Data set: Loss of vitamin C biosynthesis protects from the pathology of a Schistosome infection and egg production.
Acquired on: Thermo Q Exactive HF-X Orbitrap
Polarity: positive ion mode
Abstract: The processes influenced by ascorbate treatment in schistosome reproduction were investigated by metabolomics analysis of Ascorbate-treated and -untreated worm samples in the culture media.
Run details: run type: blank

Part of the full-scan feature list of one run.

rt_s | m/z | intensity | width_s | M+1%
74 | 667.327 | 6.9e5 | 6 | -
74 | 155.154 | 6.1e5 | 10 | -
74 | 215.127 | 5.4e5 | 7 | -
74 | 328.136 | 4.5e5 | 6 | -
74 | 213.148 | 4.1e5 | 10 | -
74 | 212.164 | 4.0e5 | 16 | -
74 | 180.065 | 3.4e5 | 17 | -
75 | 216.122 | 1.1e6 | 8 | -
75 | 121.028 | 1.0e6 | 8 | -
75 | 255.158 | 1.0e6 | 8 | -
75 | 367.131 | 9.7e5 | 6 | -
75 | 167.083 | 9.2e5 | 15 | -
75 | 200.164 | 9.0e5 | 6 | -
75 | 623.301 | 8.8e5 | 6 | -
75 | 302.159 | 7.9e5 | 5 | -
75 | 216.101 | 7.8e5 | 10 | -
75 | 210.111 | 7.1e5 | 18 | -
75 | 272.185 | 6.3e5 | 8 | -
75 | 401.158 | 6.0e5 | 9 | -
75 | 328.320 | 4.9e5 | 12 | -
75 | 182.081 | 3.9e5 | 11 | -
75 | 90.055 | 2.7e5 | 63 | -
76 | 470.294 | 1.5e6 | 8 | -
76 | 497.234 | 1.5e6 | 7 | -
76 | 156.138 | 1.5e6 | 5 | -
76 | 628.380 | 1.4e6 | 7 | 52
76 | 93.057 | 1.3e6 | 8 | -
76 | 585.285 | 1.2e6 | 5 | -
76 | 193.143 | 1.1e6 | 8 | -
76 | 736.429 | 1.1e6 | 8 | -
76 | 481.260 | 1.1e6 | 5 | -
76 | 606.368 | 1.1e6 | 8 | -
76 | 329.148 | 1.1e6 | 8 | -
76 | 696.434 | 1.1e6 | 7 | -
76 | 525.287 | 8.5e5 | 5 | -
76 | 784.581 | 6.2e5 | 10 | -
76 | 535.249 | 5.3e5 | 6 | -
76 | 106.065 | 5.2e5 | 10 | -
76 | 101.059 | 5.0e5 | 12 | -
76 | 192.101 | 4.4e5 | 9 | -
76 | 269.136 | 4.3e5 | 9 | -
76 | 732.551 | 3.6e5 | 8 | -
76 | 77.822 | 3.4e5 | 17 | -
77 | 572.369 | 1.4e6 | 3 | -
77 | 472.273 | 1.4e6 | 6 | -
77 | 393.208 | 1.4e6 | 5 | -
77 | 541.260 | 1.1e6 | 5 | -
77 | 584.354 | 1.1e6 | 7 | 104
77 | 550.385 | 1.1e6 | 3 | -
77 | 579.275 | 1.0e6 | 7 | -
77 | 562.341 | 1.0e6 | 6 | -
77 | 437.234 | 9.8e5 | 3 | -
77 | 650.393 | 9.7e5 | 7 | 75
77 | 198.148 | 8.9e5 | 12 | -
77 | 216.195 | 8.2e5 | 8 | -
77 | 300.469 | 6.0e5 | 14 | -
77 | 139.075 | 3.9e5 | 6 | -
77 | 76.039 | 3.1e5 | 7 | -
78 | 482.323 | 1.5e6 | 5 | -
78 | 508.374 | 1.5e6 | 3 | -
78 | 184.073 | 1.4e6 | 7 | -
78 | 694.463 | 1.4e6 | 3 | -
78 | 309.125 | 1.3e6 | 3 | -
78 | 155.106 | 1.2e6 | 14 | -
78 | 482.359 | 1.2e6 | 5 | -
78 | 140.107 | 1.1e6 | 5 | -
78 | 672.407 | 1.1e6 | 8 | 92
78 | 202.180 | 9.3e5 | 16 | -
78 | 465.284 | 4.7e5 | 12 | -
78 | 186.149 | 4.5e5 | 8 | -
80 | 166.074 | 3.6e5 | 16 | -
81 | 668.358 | 1.5e6 | 5 | -
81 | 114.091 | 1.1e6 | 16 | -
81 | 518.319 | 1.1e6 | 8 | -
81 | 125.071 | 7.6e5 | 9 | -
81 | 84.044 | 6.7e5 | 6 | -
81 | 229.118 | 5.6e5 | 8 | -
81 | 316.186 | 4.8e5 | 5 | -
81 | 128.070 | 4.1e5 | 5 | -
81 | 168.122 | 3.9e5 | 5 | -
81 | 130.086 | 3.9e5 | 15 | -
81 | 102.055 | 3.6e5 | 7 | -
81 | 638.399 | 3.6e5 | 6 | -
81 | 84.081 | 3.4e5 | 9 | -
81 | 100.112 | 3.3e5 | 19 | -
81 | 789.423 | 2.9e5 | 6 | -
81 | 252.143 | 2.8e5 | 9 | -
81 | 261.162 | 2.5e5 | 5 | -
81 | 83.061 | 2.4e5 | 8 | -
82 | 251.149 | 1.1e6 | 8 | -
82 | 481.210 | 1.1e6 | 6 | -
82 | 151.096 | 6.8e5 | 20 | -
82 | 232.153 | 6.6e5 | 5 | -
82 | 272.160 | 5.3e5 | 8 | -
82 | 562.326 | 5.0e5 | 8 | -
82 | 560.292 | 4.9e5 | 6 | -
82 | 339.289 | 4.7e5 | 6 | -
82 | 560.309 | 4.6e5 | 7 | -
82 | 227.102 | 3.8e5 | 6 | -
82 | 208.154 | 3.4e5 | 10 | -
